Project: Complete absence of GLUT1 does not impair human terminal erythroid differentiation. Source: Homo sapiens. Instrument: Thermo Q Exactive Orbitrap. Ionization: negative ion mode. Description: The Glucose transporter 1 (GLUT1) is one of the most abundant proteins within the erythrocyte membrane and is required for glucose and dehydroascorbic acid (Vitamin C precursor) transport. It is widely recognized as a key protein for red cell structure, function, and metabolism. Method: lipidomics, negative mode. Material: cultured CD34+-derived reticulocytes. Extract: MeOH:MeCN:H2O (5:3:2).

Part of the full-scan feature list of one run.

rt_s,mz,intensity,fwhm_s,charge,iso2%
3,257.1400,1.1e4,5,-,-
3,215.1397,9.5e3,3,-,-
3,282.1458,8.8e3,2,-,-
3,200.0823,1.4e4,9,-,-
3,817.1558,1.3e4,2,-,-
3,271.2279,1.1e4,9,-,-
4,177.9672,9.6e3,3,-,-
4,180.9226,8.9e3,3,-,-
5,156.0767,9.6e3,3,-,-
5,251.1513,1.4e4,8,-,-
5,141.0546,1.3e4,7,-,-
6,198.0879,9.4e3,3,-,-
6,310.1774,1.2e4,3,-,-
6,197.8515,1.1e4,10,-,-
6,142.9430,8.4e3,6,-,-
6,255.1714,1.1e4,4,-,-
6,232.1199,9.5e3,6,-,-
7,214.0981,1.2e4,7,-,-
7,143.9903,1.0e4,8,-,-
7,157.0347,8.8e3,5,-,-
7,158.0893,1.2e4,5,-,-
7,239.8712,1.1e4,4,-,-
7,264.1717,1.1e4,6,-,-
7,298.0464,9.8e3,5,-,-
7,135.0188,8.7e3,3,-,-
8,166.0395,9.1e3,9,-,-
8,227.0930,1.1e4,7,-,-
8,181.0863,1.1e4,4,-,-
8,134.0599,1.1e4,4,-,-
8,233.1293,1.0e4,7,-,-
8,177.9673,8.3e3,4,-,-
8,322.1774,1.2e4,4,-,-
8,199.8504,9.4e3,4,-,-
9,209.1039,1.0e4,5,-,-
9,210.0880,1.0e4,4,-,-
9,274.1563,9.8e3,3,-,-
9,283.2283,9.3e3,5,-,-
9,895.1538,1.1e4,5,-,-
9,215.1396,9.5e3,5,-,-
9,291.1465,9.1e3,5,-,-
9,215.1648,9.0e3,3,-,-
10,194.1292,1.2e4,7,-,-
10,162.9127,1.0e4,3,-,-
10,257.1400,1.0e4,3,-,-
10,282.2520,1.1e4,4,-,-
10,299.0438,1.1e4,6,-,-
10,197.0819,1.0e4,3,-,-
11,202.0289,1.2e4,2,-,-
11,1178.1785,1.1e4,2,-,-
11,265.1558,1.0e4,3,-,-
16,305.0802,1.9e5,8,-,-
17,131.0338,2.0e5,7,-,-
17,641.0352,1.9e5,5,-,-
17,373.0241,1.6e5,8,-,-
18,600.9523,2.0e5,5,-,-
18,433.0453,2.0e5,4,-,-
18,487.0010,1.9e5,4,-,-
18,494.8856,1.8e5,5,-,-
18,508.8804,1.7e5,5,-,-
18,752.9871,1.7e5,4,-,-
18,536.8699,1.7e5,5,-,-
18,254.9676,1.6e5,5,-,-
18,576.8881,1.4e5,5,-,-
19,680.8743,1.9e5,4,-,-
19,412.8829,1.7e5,5,-,-
19,278.9865,1.5e5,4,-,-
19,376.9449,1.5e5,8,-,-
19,622.9158,1.4e5,4,-,-
19,565.9265,1.2e5,5,-,-
22,414.2133,1.0e5,3,-,-
22,162.0479,6.3e4,16,-,-
22,168.0422,6.2e4,8,-,-
22,283.0287,5.6e4,20,-,-
22,145.0971,1.7e5,12,-,-
22,225.1492,8.1e4,2,-,-
22,138.0549,5.5e4,55,-,-
23,343.1056,8.6e4,5,-,-
23,315.0990,6.7e4,3,-,-
23,183.1019,5.1e4,67,-,-
23,270.0031,5.0e4,10,-,-
23,203.0559,4.5e4,4,-,-
23,316.9791,3.7e4,18,-,-
23,280.4505,3.6e4,6,-,-
23,140.0705,1.1e5,178,-,-
23,299.0065,5.9e4,19,-,-
23,194.0928,5.4e4,41,-,-
23,236.1402,5.3e4,55,-,-
23,148.0505,5.1e4,48,-,-
23,204.1136,4.9e4,53,-,-
23,311.0443,4.9e4,6,-,-
23,127.0500,4.3e4,41,-,-
23,248.1404,4.3e4,60,-,-
23,209.0038,4.1e4,3,-,-
23,128.0341,4.0e4,53,-,-
23,304.0611,3.7e4,6,-,-
23,177.0661,3.3e4,6,-,-
23,134.0460,3.3e4,18,-,-
24,211.1334,1.1e5,4,-,-
24,322.0690,9.1e4,13,-,-
24,222.1243,5.2e4,4,-,-
